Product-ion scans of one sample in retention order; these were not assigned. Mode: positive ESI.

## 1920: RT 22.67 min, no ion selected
m/z: 692.6034 I: 70, m/z: 693.5069 I: 31, m/z: 735.6689 I: 12, m/z: 764.7822 I: 13, m/z: 792.7615 I: 14, m/z: 805.7288 I: 26, m/z: 806.6655 I: 55, m/z: 807.6434 I: 16, m/z: 808.7831 I: 42, m/z: 809.7513 I: 14, m/z: 816.6727 I: 100, m/z: 817.7213 I: 25, m/z: 818.6749 I: 56, m/z: 819.6655 I: 14, m/z: 820.8579 I: 14, m/z: 832.6835 I: 13, m/z: 834.7274 I: 56, m/z: 848.5014 I: 11

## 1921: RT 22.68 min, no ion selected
m/z: 692.4857 I: 40, m/z: 693.6136 I: 24, m/z: 694.7938 I: 16, m/z: 749.7560 I: 20, m/z: 763.5881 I: 15, m/z: 776.4973 I: 17, m/z: 786.1676 I: 23, m/z: 805.6287 I: 22, m/z: 806.7365 I: 53, m/z: 808.6149 I: 23, m/z: 816.7396 I: 100, m/z: 817.7239 I: 33, m/z: 818.6968 I: 46, m/z: 819.6559 I: 16, m/z: 820.9417 I: 36, m/z: 832.7738 I: 40, m/z: 833.6733 I: 26, m/z: 834.6517 I: 27

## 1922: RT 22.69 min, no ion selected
m/z: 677.3352 I: 13, m/z: 692.5762 I: 78, m/z: 693.6494 I: 17, m/z: 749.6743 I: 11, m/z: 767.5021 I: 11, m/z: 778.7962 I: 15, m/z: 790.7911 I: 23, m/z: 792.8925 I: 11, m/z: 806.5447 I: 31, m/z: 807.7743 I: 16, m/z: 816.8097 I: 100, m/z: 817.7280 I: 80, m/z: 818.6639 I: 26, m/z: 819.7610 I: 36, m/z: 832.7726 I: 24, m/z: 834.8427 I: 22, m/z: 835.8025 I: 19, m/z: 838.6687 I: 16

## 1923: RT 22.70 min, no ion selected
m/z: 691.6190 I: 18, m/z: 692.5380 I: 40, m/z: 693.5529 I: 20, m/z: 749.6182 I: 11, m/z: 777.9804 I: 12, m/z: 788.8336 I: 10, m/z: 792.8909 I: 16, m/z: 795.4182 I: 13, m/z: 805.6041 I: 16, m/z: 806.7484 I: 23, m/z: 816.7009 I: 100, m/z: 818.6910 I: 37, m/z: 819.7687 I: 14, m/z: 820.7025 I: 21, m/z: 822.0543 I: 17, m/z: 833.8408 I: 11, m/z: 834.7963 I: 29, m/z: 835.7500 I: 8

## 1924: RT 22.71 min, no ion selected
m/z: 692.5727 I: 31, m/z: 693.3329 I: 19, m/z: 749.5099 I: 22, m/z: 751.6869 I: 14, m/z: 806.7243 I: 47, m/z: 807.6677 I: 8, m/z: 815.7429 I: 13, m/z: 816.7119 I: 100, m/z: 817.7404 I: 38, m/z: 818.7623 I: 17, m/z: 819.9578 I: 17, m/z: 820.8113 I: 19, m/z: 821.8813 I: 17, m/z: 832.7863 I: 22, m/z: 833.6764 I: 23, m/z: 834.7520 I: 50, m/z: 835.8315 I: 11, m/z: 852.7526 I: 19

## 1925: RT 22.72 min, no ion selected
m/z: 692.5682 I: 100, m/z: 693.5883 I: 17, m/z: 735.7688 I: 13, m/z: 749.7668 I: 23, m/z: 777.5299 I: 15, m/z: 778.9200 I: 15, m/z: 789.8286 I: 13, m/z: 791.6428 I: 27, m/z: 792.8743 I: 17, m/z: 804.0136 I: 22, m/z: 806.7565 I: 47, m/z: 815.8256 I: 13, m/z: 816.7990 I: 67, m/z: 817.5740 I: 48, m/z: 818.5740 I: 25, m/z: 819.4772 I: 24, m/z: 832.8469 I: 23, m/z: 835.8251 I: 33

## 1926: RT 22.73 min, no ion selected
m/z: 692.6904 I: 25, m/z: 693.7641 I: 22, m/z: 750.7041 I: 10, m/z: 767.8335 I: 11, m/z: 789.8766 I: 15, m/z: 804.6725 I: 29, m/z: 805.8884 I: 24, m/z: 806.8073 I: 58, m/z: 807.8553 I: 9, m/z: 814.9168 I: 16, m/z: 815.8287 I: 24, m/z: 816.7476 I: 100, m/z: 817.8215 I: 47, m/z: 818.8633 I: 15, m/z: 820.6468 I: 18, m/z: 831.8337 I: 10, m/z: 832.6990 I: 20, m/z: 834.8331 I: 40

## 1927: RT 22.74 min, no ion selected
m/z: 610.3333 I: 16, m/z: 692.5402 I: 59, m/z: 693.5809 I: 35, m/z: 721.2520 I: 10, m/z: 786.7526 I: 16, m/z: 791.1037 I: 16, m/z: 804.7584 I: 15, m/z: 806.7778 I: 18, m/z: 814.5981 I: 10, m/z: 815.5505 I: 16, m/z: 816.6639 I: 100, m/z: 817.7393 I: 66, m/z: 819.6305 I: 43, m/z: 820.8503 I: 10, m/z: 832.7618 I: 22, m/z: 834.6131 I: 28, m/z: 835.8243 I: 36, m/z: 865.4887 I: 10

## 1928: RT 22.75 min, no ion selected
m/z: 677.3348 I: 28, m/z: 691.7393 I: 27, m/z: 692.5616 I: 100, m/z: 693.6912 I: 24, m/z: 694.3859 I: 34, m/z: 734.6922 I: 16, m/z: 750.5969 I: 30, m/z: 772.5004 I: 18, m/z: 804.9884 I: 18, m/z: 806.6450 I: 34, m/z: 816.7092 I: 88, m/z: 817.8677 I: 32, m/z: 818.7524 I: 32, m/z: 832.7650 I: 13, m/z: 833.9066 I: 37, m/z: 834.7167 I: 49, m/z: 836.7206 I: 16, m/z: 890.9167 I: 13

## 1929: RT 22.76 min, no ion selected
m/z: 692.5886 I: 100, m/z: 693.6717 I: 20, m/z: 694.8484 I: 11, m/z: 695.7840 I: 8, m/z: 732.4167 I: 15, m/z: 790.9392 I: 11, m/z: 805.5215 I: 16, m/z: 806.6980 I: 33, m/z: 807.2382 I: 20, m/z: 807.7966 I: 17, m/z: 814.7799 I: 27, m/z: 816.6270 I: 74, m/z: 817.7700 I: 34, m/z: 818.7968 I: 38, m/z: 819.6667 I: 10, m/z: 833.9009 I: 8, m/z: 834.9858 I: 19, m/z: 886.7726 I: 9

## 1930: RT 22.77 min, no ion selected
m/z: 662.5019 I: 32, m/z: 692.6946 I: 56, m/z: 693.6740 I: 25, m/z: 694.2537 I: 33, m/z: 751.8161 I: 24, m/z: 760.6697 I: 18, m/z: 781.0858 I: 24, m/z: 806.9606 I: 58, m/z: 807.7365 I: 54, m/z: 808.5850 I: 24, m/z: 816.6934 I: 63, m/z: 817.9288 I: 45, m/z: 819.2192 I: 39, m/z: 820.5851 I: 100, m/z: 832.7774 I: 19, m/z: 834.8465 I: 40, m/z: 835.6569 I: 42, m/z: 863.5781 I: 26

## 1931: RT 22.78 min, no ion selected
m/z: 691.5430 I: 15, m/z: 692.6363 I: 53, m/z: 693.6677 I: 18, m/z: 749.7452 I: 19, m/z: 767.2939 I: 10, m/z: 790.7466 I: 14, m/z: 804.6676 I: 14, m/z: 806.7225 I: 81, m/z: 807.4650 I: 12, m/z: 816.6656 I: 100, m/z: 817.8053 I: 34, m/z: 818.7919 I: 18, m/z: 819.9224 I: 10, m/z: 820.9492 I: 12, m/z: 832.6710 I: 17, m/z: 833.8895 I: 22, m/z: 834.6298 I: 31, m/z: 836.9186 I: 12

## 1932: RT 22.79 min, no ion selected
m/z: 665.6669 I: 30, m/z: 691.5003 I: 28, m/z: 692.6812 I: 83, m/z: 711.4167 I: 24, m/z: 750.9634 I: 44, m/z: 806.7318 I: 86, m/z: 807.7451 I: 54, m/z: 809.9169 I: 19, m/z: 816.6766 I: 75, m/z: 817.7545 I: 43, m/z: 818.7932 I: 100, m/z: 820.9225 I: 17, m/z: 822.0000 I: 20, m/z: 824.0833 I: 20, m/z: 832.7325 I: 56, m/z: 835.0109 I: 18, m/z: 835.8180 I: 69, m/z: 864.7500 I: 17

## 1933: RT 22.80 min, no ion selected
m/z: 605.7506 I: 24, m/z: 615.6667 I: 5, m/z: 628.4174 I: 87, m/z: 629.5000 I: 8, m/z: 633.5011 I: 100, m/z: 637.2500 I: 7, m/z: 692.7573 I: 67, m/z: 693.5903 I: 16, m/z: 694.1667 I: 16, m/z: 694.6667 I: 15, m/z: 717.0000 I: 13, m/z: 718.9173 I: 26, m/z: 720.0000 I: 39, m/z: 720.6669 I: 14

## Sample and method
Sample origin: Mus musculus
Instrument: TSQ Altis
Preparation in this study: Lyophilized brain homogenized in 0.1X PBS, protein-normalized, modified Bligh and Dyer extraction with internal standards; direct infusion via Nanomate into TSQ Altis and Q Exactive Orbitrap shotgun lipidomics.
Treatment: PLX5622 diet (microglial depletion)
Material: cerebrum (brain)
Run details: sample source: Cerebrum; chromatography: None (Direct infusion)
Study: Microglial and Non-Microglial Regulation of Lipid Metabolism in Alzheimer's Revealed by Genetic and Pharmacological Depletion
